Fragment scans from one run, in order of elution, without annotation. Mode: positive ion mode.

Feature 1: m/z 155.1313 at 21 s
mz[106.9629]=1514,
mz[115.9677]=853,
mz[124.9753]=1601,
mz[133.9791]=4445,
mz[134.9443]=1010,
mz[142.9840]=9999,
mz[152.9545]=740,
mz[155.1315]=467

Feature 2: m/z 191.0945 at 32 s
mz[131.0596]=9999,
mz[132.0634]=767,
mz[145.0758]=3037,
mz[146.0789]=286,
mz[173.0708]=5180,
mz[174.0737]=767

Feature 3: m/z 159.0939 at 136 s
mz[97.9583]=335,
mz[103.9942]=477,
mz[106.9903]=624,
mz[115.9690]=546,
mz[125.0008]=1583,
mz[131.0607]=2036,
mz[132.0676]=9999,
mz[133.0708]=660,
mz[133.9792]=2790,
mz[134.9726]=431,
mz[135.9788]=426,
mz[142.9841]=3242,
mz[143.9829]=663,
mz[144.9814]=413,
mz[159.0915]=2863

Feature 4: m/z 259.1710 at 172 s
mz[124.9734]=671,
mz[131.0597]=3769,
mz[132.0681]=3525,
mz[133.0741]=1407,
mz[133.9810]=2348,
mz[142.9841]=2466,
mz[172.9681]=1609,
mz[187.1240]=4919,
mz[188.1276]=634,
mz[198.9267]=587,
mz[199.1223]=1568,
mz[213.1406]=877,
mz[234.9512]=1903,
mz[241.1689]=3813,
mz[242.1703]=799,
mz[252.9545]=1677,
mz[257.1650]=9999,
mz[259.1740]=5268

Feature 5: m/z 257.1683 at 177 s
mz[131.0618]=1068,
mz[132.0661]=1213,
mz[133.0733]=396,
mz[133.9785]=1033,
mz[142.9853]=1111,
mz[172.9684]=440,
mz[187.1248]=544,
mz[198.9319]=599,
mz[199.1253]=761,
mz[216.9352]=501,
mz[232.9410]=385,
mz[234.9507]=1204,
mz[252.9537]=940,
mz[257.1649]=9999

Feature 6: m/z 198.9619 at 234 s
mz[91.0524]=928,
mz[119.0491]=9999,
mz[120.0512]=1222,
mz[125.0041]=547,
mz[131.0189]=518,
mz[134.9400]=1426,
mz[137.0602]=725,
mz[138.9555]=850,
mz[152.9511]=555,
mz[156.9694]=1131,
mz[170.9628]=1355,
mz[174.9857]=2815,
mz[175.9805]=568,
mz[176.9792]=895,
mz[188.9736]=1297,
mz[193.0127]=1853
